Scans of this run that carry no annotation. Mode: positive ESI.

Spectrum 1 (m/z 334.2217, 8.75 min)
strong (>30%): 81.070 93.070 95.086 107.086 109.065 109.101 111.081 121.101 133.101 139.075 243.138 257.153 275.164 289.179 299.164 303.159 317.174 317.209

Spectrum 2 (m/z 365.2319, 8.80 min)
strong (>30%): 273.185 347.221 365.230
medium (5-30%): 81.070 95.086 107.086 119.086 121.101 123.081 133.101 135.080 145.101 147.117 161.096 220.915 245.190 291.195 347.185

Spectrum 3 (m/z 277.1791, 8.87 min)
strong (>30%): 277.178
medium (5-30%): 81.070 93.070 95.086 107.086 109.101 119.085 121.101 123.081 135.117 147.116 159.117 203.106 217.122 231.174 245.117 259.132 259.169

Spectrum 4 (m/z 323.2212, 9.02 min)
strong (>30%): 217.158 273.185 291.195 305.211 323.219
medium (5-30%): 81.070 93.070 95.086 107.086 109.065 119.086 131.086 133.101 145.101 149.096 157.101 161.096 255.174

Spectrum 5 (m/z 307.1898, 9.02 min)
strong (>30%): 219.138 307.189
medium (5-30%): 71.086 89.060 133.086 139.075 163.112 191.143 195.123 271.169 275.164 289.179 293.138
weak (<5%): 57.071 81.070 133.101 145.101 261.185

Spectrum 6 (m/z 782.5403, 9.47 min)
strong (>30%): 290.211 620.487 782.540
medium (5-30%): 220.922 308.221 313.273 364.248 382.258
weak (<5%): 57.071 71.086 85.029 85.102 91.039 97.029 109.101 220.938 220.949 220.959

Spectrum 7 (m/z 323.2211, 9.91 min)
strong (>30%): 291.195 323.220
medium (5-30%): 81.070 93.070 95.086 107.086 109.102 113.060 121.101 123.081 133.101 135.117 220.933 263.201 273.185 277.216 291.231 305.210

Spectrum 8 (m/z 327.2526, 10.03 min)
strong (>30%): 81.070 95.086 109.101 235.169 327.251
medium (5-30%): 67.055 69.071 83.086 97.102 121.101 123.117 135.117 147.117 263.164 277.216 291.231 295.189 309.242

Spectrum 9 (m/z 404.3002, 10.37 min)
strong (>30%): 69.071 71.050 83.086 95.086 100.112 107.086 109.101 121.101 135.081 147.117 171.138 185.153 277.216 301.682 301.703 309.243 341.268 363.251

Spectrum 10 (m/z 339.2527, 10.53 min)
strong (>30%): 81.070 83.086 95.086 97.102 107.086 109.102 125.096 203.128 275.200 339.251
medium (5-30%): 55.055 67.055 93.070 135.080 153.091 289.216 301.695 307.227

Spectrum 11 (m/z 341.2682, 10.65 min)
strong (>30%): 291.232 341.266
medium (5-30%): 55.055 57.071 69.070 71.086 81.070 83.086 95.086 97.102 109.101 111.044 121.101 129.055 135.117 163.148 309.243 323.257

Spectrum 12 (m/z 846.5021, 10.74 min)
strong (>30%): 290.211 620.488
medium (5-30%): 215.216 308.222 313.274 364.248 382.258
weak (<5%): 68.942 71.086 95.086 301.693 311.257 590.262 620.548

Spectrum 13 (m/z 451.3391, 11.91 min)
strong (>30%): 451.339
weak (<5%): 53.987 55.055 104.893 111.970 116.126 117.059 175.103 176.073 216.764 243.201 301.697 396.892 407.222

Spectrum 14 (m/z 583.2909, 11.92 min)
strong (>30%): 583.291
medium (5-30%): 301.681 301.702 320.113 449.196 463.213 464.222 479.245 536.240 551.263 552.272
weak (<5%): 64.901 94.973 471.376 563.944 573.908

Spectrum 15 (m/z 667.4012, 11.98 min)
strong (>30%): 667.402
medium (5-30%): 73.983 89.060 124.068 220.984 221.004 221.017 221.028 221.039 233.955 301.689 411.163 579.298
weak (<5%): 95.911 313.676 316.691

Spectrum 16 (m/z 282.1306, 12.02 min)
strong (>30%): 282.131
weak (<5%): 86.892 97.101 112.988 200.201

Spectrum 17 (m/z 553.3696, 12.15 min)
strong (>30%): 217.077 553.369
medium (5-30%): 241.104 331.223 491.369 507.365 517.352
weak (<5%): 235.130 301.690 301.707 309.278 310.726 313.180 313.272 325.038 391.245 402.704 442.759

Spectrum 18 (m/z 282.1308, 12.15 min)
strong (>30%): 282.131
medium (5-30%): 215.844
weak (<5%): 83.086 123.974 215.831 266.856 268.165 280.005

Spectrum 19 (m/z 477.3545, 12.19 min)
strong (>30%): 477.355
medium (5-30%): 301.685 305.209
weak (<5%): 176.052 259.894 301.704 349.259 363.443 404.390

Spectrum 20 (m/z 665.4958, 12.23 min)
strong (>30%): 665.498
medium (5-30%): 353.231
weak (<5%): 73.943 123.974 178.156 301.684 301.704 313.273 327.268 409.255 435.675 553.487 566.173

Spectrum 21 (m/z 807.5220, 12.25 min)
strong (>30%): 301.696 807.522
medium (5-30%): 108.889 129.067 173.921 242.937 268.241 333.202 335.867 351.766 475.037 497.307 503.740 503.781 527.435 544.763 696.281

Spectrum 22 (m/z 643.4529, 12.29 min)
strong (>30%): 214.956 643.455
medium (5-30%): 301.702 331.188
weak (<5%): 52.899 93.070 103.992 116.001 291.813 301.681 313.273 333.240 387.215 492.727 514.595 545.256 595.550

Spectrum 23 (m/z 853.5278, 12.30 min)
strong (>30%): 651.407 853.528
medium (5-30%): 88.010 124.046 133.039 147.949 214.184 301.689 339.142 395.167 597.288 665.422

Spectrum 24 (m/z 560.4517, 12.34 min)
strong (>30%): 220.985 221.001 221.014 221.024 221.034 301.692
medium (5-30%): 56.970 69.057 124.067 208.006 307.883 313.274 399.884

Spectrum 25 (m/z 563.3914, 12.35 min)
strong (>30%): 563.391
medium (5-30%): 225.110
weak (<5%): 79.913 99.072 141.866 230.836 281.134 286.095 301.685 301.705 351.791 401.495

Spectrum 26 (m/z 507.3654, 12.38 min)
strong (>30%): 216.083 507.366
medium (5-30%): 301.695
weak (<5%): 111.000 122.099 154.831 195.099 276.844

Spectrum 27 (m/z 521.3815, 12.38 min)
strong (>30%): 521.382
medium (5-30%): 71.086 221.000 221.017 221.028
weak (<5%): 53.019 57.071 57.930 85.102 172.096 172.822 220.983 221.038 248.990 301.686 301.702

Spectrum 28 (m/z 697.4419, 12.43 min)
strong (>30%): 661.464 697.440
medium (5-30%): 301.688 349.198 385.175 405.224 533.383 623.251 659.444
weak (<5%): 313.274 347.182 503.244 547.398 577.410 625.444 643.454 661.400

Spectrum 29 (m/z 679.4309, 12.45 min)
strong (>30%): 214.924 214.937 643.455 679.424
medium (5-30%): 81.070 301.686 301.707 333.203 367.208 423.234 559.396 571.397 631.490 641.436
weak (<5%): 72.957 209.870 226.221 311.259

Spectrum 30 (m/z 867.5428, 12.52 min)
strong (>30%): 665.424 867.542
medium (5-30%): 124.069 157.044 179.054 301.702 374.165 611.300 825.978

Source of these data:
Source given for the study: Synechococcus and Environmental
Acquired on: Q-Exactive HF
Preparation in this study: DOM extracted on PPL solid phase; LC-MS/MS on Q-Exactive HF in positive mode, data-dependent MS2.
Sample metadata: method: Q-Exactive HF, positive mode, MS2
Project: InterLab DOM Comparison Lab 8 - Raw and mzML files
